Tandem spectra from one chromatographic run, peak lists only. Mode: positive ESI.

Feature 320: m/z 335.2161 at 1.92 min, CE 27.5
m/z 61.9185 (1), 76.0822 (1), 88.1011 (1), 91.9523 (1), 168.0018 (1), 245.1978 (1), 335.2202 (100).

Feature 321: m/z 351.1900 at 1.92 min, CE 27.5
m/z 91.9514 (100), 225.1369 (48), 327.0244 (44).

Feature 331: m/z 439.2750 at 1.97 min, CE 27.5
m/z 219.1751 (100), 221.1113 (31), 439.2790 (10).

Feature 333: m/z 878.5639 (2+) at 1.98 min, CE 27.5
m/z 133.0856 (100), 149.3479 (25), 155.2931 (21), 167.3299 (23), 178.5240 (21), 201.8839 (23), 246.9498 (27), 268.1817 (28), 273.3465 (31), 273.8629 (34), 307.2631 (68), 323.5573 (28), 354.7181 (34), 717.5431 (38), 733.7079 (35), 855.8691 (33), 969.2743 (37), 1644.3992 (40).

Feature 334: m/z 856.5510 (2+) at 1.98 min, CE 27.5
m/z 133.0859 (100), 134.6489 (19), 173.1856 (22), 174.4103 (21), 183.5596 (23), 192.3982 (23), 256.6722 (22), 265.1055 (23), 307.2638 (85), 458.4186 (34), 727.2821 (32), 1063.9709 (37), 1638.7999 (40).

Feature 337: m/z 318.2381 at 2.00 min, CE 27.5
m/z 50.3431 (3), 80.5181 (3), 91.9536 (4), 104.6763 (3), 115.3760 (3), 157.3115 (3), 256.6100 (3), 303.4002 (4), 318.2417 (100).

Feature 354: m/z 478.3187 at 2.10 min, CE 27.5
m/z 54.9648 (2), 56.0866 (3), 59.9581 (2), 91.9506 (9), 163.0999 (3), 225.9288 (3), 342.7423 (2), 399.8885 (3), 478.3231 (100).

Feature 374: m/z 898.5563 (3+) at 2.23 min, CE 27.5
m/z 262.0170 (51), 309.2803 (63), 411.1642 (70), 418.8958 (79), 481.2411 (68), 551.0751 (74), 692.2310 (70), 1720.7520 (100).

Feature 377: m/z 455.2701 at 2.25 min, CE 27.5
m/z 120.0812 (24), 219.1752 (100), 237.1063 (18), 455.2735 (9).

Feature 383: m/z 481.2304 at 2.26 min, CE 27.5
m/z 91.9490 (20), 91.9538 (18), 104.1072 (18), 146.9824 (62), 184.0741 (28), 335.2573 (15), 481.2332 (100).

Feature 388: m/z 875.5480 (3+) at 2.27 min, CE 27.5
m/z 186.5461 (36), 193.1255 (34), 281.2481 (100), 309.2798 (38), 397.9638 (48), 487.2579 (51), 632.2504 (49), 1235.2151 (55), 1537.5710 (53), 1594.3413 (67), 2440.1672 (63).

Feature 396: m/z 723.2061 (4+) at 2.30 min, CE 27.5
m/z 205.2790 (49), 224.9655 (60), 228.5353 (53), 309.2788 (82), 485.2085 (87), 497.5879 (79), 505.6539 (82), 570.1085 (72), 665.2679 (95), 1358.5054 (80), 2336.2812 (100).

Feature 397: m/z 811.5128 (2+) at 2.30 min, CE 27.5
m/z 119.7624 (9), 133.0863 (100), 177.1124 (32), 182.6962 (11), 281.2485 (19), 283.1731 (13), 307.2636 (22), 309.2788 (37), 326.6097 (13), 334.8280 (15), 811.5157 (20), 1205.3064 (20), 1259.2196 (21), 1467.1650 (16), 1508.6855 (17), 1533.1768 (17).

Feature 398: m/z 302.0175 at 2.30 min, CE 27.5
m/z 51.0809 (21), 91.9525 (40), 112.0998 (100), 123.0874 (24), 163.1968 (30), 200.9742 (33), 220.8424 (31).

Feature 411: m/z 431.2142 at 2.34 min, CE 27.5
m/z 91.9487 (21), 91.9549 (15), 146.9823 (53), 285.2436 (40), 431.2189 (100).

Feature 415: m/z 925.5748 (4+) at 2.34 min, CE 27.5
m/z 307.2654 (54), 309.2810 (100), 342.4662 (49), 386.3889 (51), 812.9709 (54).

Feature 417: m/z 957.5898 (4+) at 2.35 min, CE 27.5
m/z 307.2638 (19), 309.2789 (19), 422.6063 (12), 431.2212 (46), 490.2925 (100), 509.0597 (21), 563.4495 (14), 590.3255 (19), 601.4124 (14), 682.1713 (17), 1189.4908 (21), 2400.1228 (18), 2966.6562 (18), 3452.7217 (19).

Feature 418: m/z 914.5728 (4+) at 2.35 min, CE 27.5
m/z 307.2665 (31), 309.2806 (100), 310.2836 (27), 322.1759 (21), 371.2257 (31), 371.4422 (24), 388.8992 (26), 1359.7401 (34), 1535.7328 (32).

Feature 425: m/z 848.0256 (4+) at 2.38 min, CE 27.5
m/z 232.4534 (45), 281.7783 (57), 309.2795 (81), 356.9977 (52), 384.9191 (61), 596.4176 (76), 1729.0696 (90), 1746.3850 (70), 2247.2104 (91), 2686.8938 (100), 3017.1018 (99).

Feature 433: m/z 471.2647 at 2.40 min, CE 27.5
m/z 91.9515 (53), 104.1074 (63), 107.0738 (17), 135.0684 (52), 136.0766 (47), 184.0737 (48), 185.0772 (56), 186.0780 (20), 233.0750 (25), 234.0838 (32), 235.0906 (45), 251.0856 (100), 252.0934 (71), 281.1542 (19), 341.1347 (23), 397.1966 (56), 421.7253 (18).

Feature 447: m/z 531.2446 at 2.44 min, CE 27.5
m/z 79.0881 (10), 91.9500 (23), 104.1081 (13), 146.9818 (64), 184.0743 (28), 531.2524 (100).

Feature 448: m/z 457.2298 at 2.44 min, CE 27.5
m/z 91.9499 (32), 94.0255 (6), 132.8997 (7), 138.9371 (8), 146.9821 (60), 197.1293 (8), 213.8022 (8), 311.2591 (31), 457.2343 (100).

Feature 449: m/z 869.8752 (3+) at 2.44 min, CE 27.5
m/z 221.1378 (17), 239.1503 (21), 282.6342 (16), 307.2643 (80), 308.2682 (28), 309.2800 (100), 327.2017 (22), 339.1656 (25), 357.4328 (19), 371.2332 (25), 411.2054 (19), 412.9034 (18), 464.3431 (20), 479.3739 (19), 654.4626 (20), 657.2332 (20), 1085.1704 (25), 1760.0480 (25).

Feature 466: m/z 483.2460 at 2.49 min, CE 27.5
m/z 86.0968 (3), 104.1075 (3), 146.9823 (26), 184.0740 (100), 185.0775 (26), 337.2757 (11).

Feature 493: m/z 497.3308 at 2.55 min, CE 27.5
m/z 91.9488 (28), 91.9550 (19), 96.9812 (9), 104.1074 (100), 104.9696 (8), 105.1107 (49), 166.8627 (8), 184.0735 (80), 185.0773 (48), 186.0783 (65), 187.0823 (9), 479.3187 (13), 497.3362 (13).

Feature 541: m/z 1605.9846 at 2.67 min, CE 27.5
m/z 146.9816 (9), 483.2498 (100), 484.2536 (32), 507.2501 (50), 508.2511 (14), 534.3643 (3), 542.3234 (54), 543.3256 (21), 566.3234 (25), 567.3201 (10), 861.4514 (3), 1016.0172 (3), 1550.2166 (3).

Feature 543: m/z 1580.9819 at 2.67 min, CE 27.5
m/z 146.9823 (5), 483.2498 (100), 534.3602 (3), 542.3235 (71).

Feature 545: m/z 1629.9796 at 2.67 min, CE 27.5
m/z 112.6295 (9), 113.7821 (9), 146.9825 (16), 176.6928 (10), 212.4243 (12), 214.7469 (14), 225.0860 (11), 227.5414 (12), 230.5925 (11), 272.4136 (11), 483.2502 (65), 484.2526 (17), 507.2498 (100), 508.2547 (32), 542.3250 (33), 566.3228 (42), 567.3326 (40), 1119.2899 (18).

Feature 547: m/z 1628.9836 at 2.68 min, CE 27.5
m/z 145.8271 (10), 166.8816 (10), 167.6839 (11), 182.2614 (10), 230.4758 (12), 239.5122 (15), 483.2501 (95), 484.2481 (19), 507.2478 (100), 542.3259 (46), 566.3275 (55), 673.8542 (18), 701.6075 (23), 800.8123 (20), 943.0165 (18), 1196.6259 (21).

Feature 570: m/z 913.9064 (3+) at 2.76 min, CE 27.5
m/z 195.1220 (5), 221.1379 (6), 239.1484 (5), 283.1759 (12), 287.1489 (6), 307.2628 (22), 309.2794 (100), 310.2820 (10), 327.2030 (10), 371.2290 (8), 415.2554 (5), 463.2620 (5), 546.3420 (5), 845.3704 (4), 961.1911 (5), 1172.0259 (5), 1686.6106 (5), 2302.1543 (5).

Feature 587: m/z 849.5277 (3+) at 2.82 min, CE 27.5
m/z 177.1121 (23), 195.1225 (6), 200.0866 (4), 239.1491 (7), 249.5836 (4), 283.1758 (5), 307.2651 (8), 309.2793 (100), 310.2838 (14), 327.2010 (9), 453.4992 (5), 514.8059 (6), 884.6252 (7), 1064.1548 (6), 1424.8505 (8), 2174.2327 (8).

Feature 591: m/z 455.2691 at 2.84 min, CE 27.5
m/z 85.0524 (21), 91.9520 (6), 119.0736 (4), 120.0812 (29), 121.0891 (4), 146.0603 (16), 152.0534 (19), 161.0716 (5), 175.0868 (6), 176.0948 (5), 189.1028 (11), 203.1184 (53), 235.0906 (90), 236.0984 (77), 237.1064 (7), 343.1487 (7), 399.2111 (100), 455.2752 (7).

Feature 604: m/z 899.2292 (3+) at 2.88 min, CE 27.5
m/z 221.1388 (4), 239.1489 (5), 243.1233 (3), 283.1765 (6), 287.1496 (3), 309.2795 (100), 310.2827 (14), 327.2030 (5), 371.2297 (4), 375.2033 (4).

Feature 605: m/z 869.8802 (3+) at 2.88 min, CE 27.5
m/z 195.1228 (4), 199.0965 (4), 221.1391 (6), 239.1491 (8), 243.1231 (4), 283.1758 (6), 283.2642 (4), 307.2644 (9), 309.2795 (100), 310.2830 (17), 327.2021 (7), 371.2291 (4), 375.2018 (4), 415.2550 (4), 463.2556 (3).

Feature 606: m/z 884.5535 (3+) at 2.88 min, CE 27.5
m/z 195.1226 (4), 221.1387 (4), 239.1496 (7), 243.1225 (4), 283.1765 (8), 283.2640 (3), 287.1510 (4), 309.2795 (100), 310.2837 (8), 327.2021 (5), 371.2291 (5), 415.2541 (4), 419.2311 (4), 510.8522 (3).

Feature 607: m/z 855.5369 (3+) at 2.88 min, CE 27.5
m/z 177.1129 (19), 221.1388 (4), 239.1493 (5), 283.1762 (8), 287.1494 (4), 309.2795 (100), 310.2827 (17), 327.2035 (6), 331.1767 (4), 459.2832 (4).

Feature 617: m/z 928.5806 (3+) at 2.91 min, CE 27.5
m/z 221.1390 (3), 239.1496 (5), 283.1749 (8), 309.2794 (100), 310.2835 (16), 327.2026 (5), 371.2292 (5), 419.2302 (3).

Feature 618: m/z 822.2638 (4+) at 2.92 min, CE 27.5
m/z 239.2717 (4), 283.1755 (5), 309.2798 (100), 309.3145 (6), 310.2838 (20), 327.2025 (5), 415.2581 (5), 440.7748 (4), 445.3853 (4), 588.1077 (5), 1041.5406 (4), 1675.5852 (5), 1864.1675 (5).

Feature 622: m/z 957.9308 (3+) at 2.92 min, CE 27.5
m/z 199.0976 (3), 221.1399 (3), 239.1496 (3), 283.1772 (7), 307.2639 (15), 309.2794 (100), 310.2834 (15), 327.2045 (6), 371.2299 (5), 375.2032 (4), 419.2298 (4), 507.2836 (3).

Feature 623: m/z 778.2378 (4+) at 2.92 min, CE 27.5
m/z 221.1388 (4), 239.1487 (5), 243.1229 (4), 283.1761 (10), 287.1481 (4), 309.2795 (100), 310.2827 (21), 327.2023 (7), 331.1756 (4), 371.2289 (6), 375.2025 (4), 497.9796 (3), 503.3089 (4), 507.2937 (3), 511.0163 (5), 856.8740 (4), 1700.9619 (4), 2402.8181 (5).

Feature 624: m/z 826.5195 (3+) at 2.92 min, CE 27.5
m/z 175.0971 (5), 177.1126 (26), 195.1225 (5), 199.0961 (5), 221.1385 (4), 239.1494 (8), 243.1233 (6), 283.1759 (10), 283.2638 (10), 287.1492 (4), 307.2638 (8), 309.2795 (100), 310.2825 (24), 327.2016 (5), 331.1758 (4), 371.2288 (7), 375.2019 (6), 2463.5774 (4).

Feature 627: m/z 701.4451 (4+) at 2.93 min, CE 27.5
m/z 283.1757 (9), 283.2648 (27), 309.2795 (100), 310.2845 (28), 327.2023 (11), 585.1048 (11), 1208.8344 (13).

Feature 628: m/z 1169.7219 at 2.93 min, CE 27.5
m/z 89.0599 (37), 91.9510 (100), 133.0861 (17), 353.0000 (20).

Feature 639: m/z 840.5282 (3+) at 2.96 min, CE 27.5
m/z 175.0962 (4), 177.1125 (21), 184.0737 (6), 199.0962 (3), 221.1387 (4), 239.1493 (7), 243.1227 (4), 283.1759 (8), 283.2636 (6), 287.1492 (4), 309.2795 (100), 310.2823 (17), 327.2026 (6), 331.1760 (4), 371.2289 (4), 375.2042 (4), 415.2553 (4).

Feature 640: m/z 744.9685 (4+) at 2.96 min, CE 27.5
m/z 219.1237 (3), 221.1394 (7), 239.1495 (4), 283.1759 (8), 283.2629 (3), 287.1482 (4), 309.2794 (100), 310.2841 (13), 327.2043 (5), 331.1776 (4), 415.2622 (5), 419.2261 (4), 463.2583 (4), 489.8744 (3), 946.8487 (3), 1096.4963 (4), 2640.5100 (5), 2916.6863 (6).

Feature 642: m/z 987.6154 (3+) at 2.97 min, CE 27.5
m/z 243.1239 (3), 309.2794 (100), 309.3152 (6), 310.2829 (12), 327.2010 (4), 371.2305 (4), 375.2035 (4), 415.2492 (4), 419.2302 (4), 666.1924 (3), 865.5214 (4), 1077.3116 (5), 1319.1216 (4), 1356.6443 (4), 2206.9253 (5).

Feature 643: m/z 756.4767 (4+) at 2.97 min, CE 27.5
m/z 239.1490 (6), 243.1221 (4), 265.2524 (3), 283.1762 (6), 283.2649 (4), 287.1479 (4), 307.2650 (4), 309.2793 (100), 310.2831 (21), 331.1761 (3), 371.2283 (7), 375.2032 (4), 415.2557 (4), 419.2296 (5), 459.2821 (4), 1273.1504 (4).

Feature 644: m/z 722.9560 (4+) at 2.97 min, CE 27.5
m/z 199.0969 (4), 283.2656 (6), 309.2793 (100), 310.2824 (10), 327.2043 (6), 349.1885 (4), 371.2326 (7), 440.6158 (6), 669.7761 (6), 1072.8297 (7), 1967.0343 (7).

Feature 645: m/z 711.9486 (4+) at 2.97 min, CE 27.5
m/z 239.1508 (9), 256.3171 (6), 283.2634 (6), 305.6805 (7), 307.2641 (17), 309.2798 (100), 310.2820 (8), 327.2010 (10), 370.5017 (7), 399.2094 (7), 547.3416 (9), 634.6420 (8), 1665.4889 (10), 2279.9912 (10).

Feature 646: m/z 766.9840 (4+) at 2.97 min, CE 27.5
m/z 221.1396 (4), 239.1495 (5), 283.1764 (5), 309.2793 (100), 309.3143 (4), 310.2847 (9), 327.2036 (6), 331.1746 (4), 415.2586 (3), 419.2281 (4), 1412.8525 (3), 1578.3673 (4), 2135.1294 (4), 2574.6289 (4).

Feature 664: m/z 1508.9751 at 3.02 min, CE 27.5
m/z 104.1073 (72), 146.9821 (16), 313.2729 (8), 459.2492 (100), 518.3236 (97).

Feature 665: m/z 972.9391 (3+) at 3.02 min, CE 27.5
m/z 239.1490 (4), 283.1773 (4), 287.1515 (3), 309.2795 (100), 310.2825 (13), 327.2021 (5), 371.2312 (5), 519.3316 (3), 1617.6555 (3), 1962.0085 (3).

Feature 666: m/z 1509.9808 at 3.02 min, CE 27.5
m/z 104.1073 (89), 105.1106 (3), 146.9822 (18), 313.2750 (7), 459.2492 (100), 460.2532 (27), 510.3566 (3), 518.3230 (88), 519.3260 (28).

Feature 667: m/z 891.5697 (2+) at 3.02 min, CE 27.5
m/z 133.0863 (100), 137.0596 (11), 155.0705 (10), 175.0972 (7), 177.1125 (39), 181.6571 (7), 239.1498 (11), 283.1754 (7), 283.2635 (49), 284.2676 (11), 289.2518 (7), 307.2638 (96), 309.2811 (29), 310.2828 (7), 327.2047 (7), 534.4057 (6), 875.1166 (8), 1545.4279 (8).

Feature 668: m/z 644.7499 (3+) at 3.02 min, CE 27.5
m/z 133.0865 (100), 175.0963 (8), 177.1121 (26), 180.7281 (7), 182.1543 (7), 188.6110 (7), 205.4368 (8), 220.8511 (7), 221.1389 (12), 252.6290 (8), 270.3875 (8), 307.2630 (18), 309.2793 (11), 323.1006 (9), 579.9688 (9), 616.9361 (10), 835.6818 (11), 986.6382 (10).

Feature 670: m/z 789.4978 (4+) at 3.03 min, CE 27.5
m/z 221.1398 (7), 239.1498 (6), 243.1240 (4), 283.1758 (6), 283.2641 (6), 284.2667 (5), 309.2794 (100), 310.2833 (25), 415.2542 (4), 428.0958 (4), 437.2959 (4), 1318.9398 (5), 1348.4329 (5), 1442.7776 (5).

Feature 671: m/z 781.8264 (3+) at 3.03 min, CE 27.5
m/z 175.0963 (5), 177.1124 (25), 195.1227 (6), 239.1498 (8), 243.1232 (5), 283.1749 (8), 283.2639 (11), 287.1487 (7), 307.2629 (33), 308.2677 (6), 309.2795 (100), 310.2832 (11), 371.2263 (5), 419.2317 (7), 925.9573 (6), 952.7546 (6), 1319.6146 (7), 1526.4204 (6).

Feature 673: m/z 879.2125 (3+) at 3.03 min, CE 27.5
m/z 199.0979 (3), 221.1377 (3), 283.1761 (7), 309.2795 (100), 309.3151 (5), 310.2833 (20), 327.2026 (7), 371.2297 (6), 375.2007 (3), 419.2287 (4), 654.6360 (3), 984.2682 (3), 1044.8395 (4), 1233.3624 (4), 2186.5835 (4).

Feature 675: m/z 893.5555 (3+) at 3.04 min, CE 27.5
m/z 221.1378 (5), 283.1760 (7), 287.1513 (4), 309.2791 (100), 310.2829 (11), 355.0544 (4), 371.2290 (7), 415.2549 (5), 454.7290 (4), 507.2804 (5), 519.9255 (5), 569.0480 (5).

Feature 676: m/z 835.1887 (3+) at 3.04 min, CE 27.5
m/z 175.0963 (4), 177.1125 (17), 195.1228 (4), 239.1489 (6), 283.1765 (6), 309.2795 (100), 310.2815 (15), 327.2031 (7), 375.2022 (4), 415.2571 (3).

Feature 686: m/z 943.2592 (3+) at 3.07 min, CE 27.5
m/z 221.1396 (3), 239.1501 (3), 283.1764 (5), 309.2794 (100), 310.2826 (10), 327.2006 (4), 371.2285 (4), 415.2564 (5), 419.2292 (3), 463.2578 (4), 1981.6760 (3).

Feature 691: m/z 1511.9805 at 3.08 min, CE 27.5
m/z 104.1073 (100), 105.1106 (13), 146.9829 (6), 184.0735 (11), 459.2493 (44), 460.2532 (37), 461.2557 (14), 496.3407 (9), 518.3226 (35), 519.3284 (36), 520.3309 (19), 521.3318 (4).

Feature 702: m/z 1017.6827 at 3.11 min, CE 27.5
m/z 86.0966 (4), 104.1073 (23), 184.0739 (100), 478.3299 (4), 496.3414 (16), 522.3568 (5).

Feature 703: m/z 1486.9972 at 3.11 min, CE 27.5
m/z 104.1073 (63), 184.0739 (65), 478.3307 (17), 496.3413 (100).

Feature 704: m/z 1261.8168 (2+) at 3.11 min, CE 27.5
m/z 459.2494 (75), 460.2527 (10), 518.3233 (100), 519.3271 (17), 1013.6589 (8), 1014.6624 (4).

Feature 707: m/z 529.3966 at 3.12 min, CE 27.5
m/z 86.0967 (3), 184.0741 (100).

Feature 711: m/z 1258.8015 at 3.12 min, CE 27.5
m/z 91.9516 (7), 104.1073 (100), 105.1107 (4), 184.0741 (4), 198.0900 (4), 510.3554 (3), 515.3165 (8), 926.5253 (5).

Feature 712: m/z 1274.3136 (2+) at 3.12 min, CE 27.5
m/z 177.1126 (3), 184.0736 (6), 283.1747 (4), 309.2791 (35), 459.2487 (74), 485.2656 (23), 511.9595 (4), 518.3234 (100), 518.3993 (6), 519.3297 (6), 526.8112 (4), 544.3403 (26), 589.3708 (5), 1013.6616 (9), 1332.9188 (5), 1440.0936 (5), 1452.0986 (5), 1884.0918 (5).

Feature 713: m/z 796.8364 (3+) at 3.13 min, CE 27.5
m/z 177.1130 (15), 219.1238 (3), 239.1490 (7), 283.1771 (7), 283.2658 (4), 287.1499 (6), 309.2794 (100), 310.2827 (16), 327.2026 (6), 331.1755 (3), 375.2040 (4), 377.3506 (3), 419.2272 (4), 754.1501 (4), 1508.3821 (4).

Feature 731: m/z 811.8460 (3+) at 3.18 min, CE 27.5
m/z 177.1127 (17), 239.1500 (5), 283.1764 (6), 283.2650 (5), 287.1497 (4), 309.2795 (100), 310.2828 (27), 327.2029 (3), 331.1765 (4), 375.2001 (3).

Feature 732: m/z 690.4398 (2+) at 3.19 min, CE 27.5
m/z 116.3721 (13), 116.8953 (12), 121.3330 (12), 122.4869 (13), 131.0703 (13), 133.0863 (100), 138.2679 (13), 177.1133 (35), 261.7427 (14), 283.2641 (32), 309.2802 (82), 310.2820 (32), 953.8674 (18).

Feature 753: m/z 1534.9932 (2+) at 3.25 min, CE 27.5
m/z 456.0889 (3), 459.2496 (52), 485.2660 (33), 510.3536 (6), 518.3242 (100), 544.3392 (51), 701.2991 (3), 751.3769 (3), 1013.6546 (8), 1039.6730 (12), 1331.4497 (4).

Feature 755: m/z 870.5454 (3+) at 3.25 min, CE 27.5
m/z 239.1494 (5), 243.1246 (3), 283.1757 (5), 287.1497 (3), 307.2636 (4), 309.2796 (100), 310.2828 (22), 327.2026 (5), 371.2278 (4).

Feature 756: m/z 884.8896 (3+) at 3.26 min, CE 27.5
m/z 239.1498 (5), 283.1777 (5), 287.1507 (3), 309.2797 (100), 310.2827 (19), 327.2043 (5), 371.2332 (4).

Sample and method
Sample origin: Mus musculus
Acquired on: Thermo Q Exactive Orbitrap
Treatment: dimethyl fumarate
Material: blood plasma
Medium: high-fat diet
Sample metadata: diet: HFD
Title: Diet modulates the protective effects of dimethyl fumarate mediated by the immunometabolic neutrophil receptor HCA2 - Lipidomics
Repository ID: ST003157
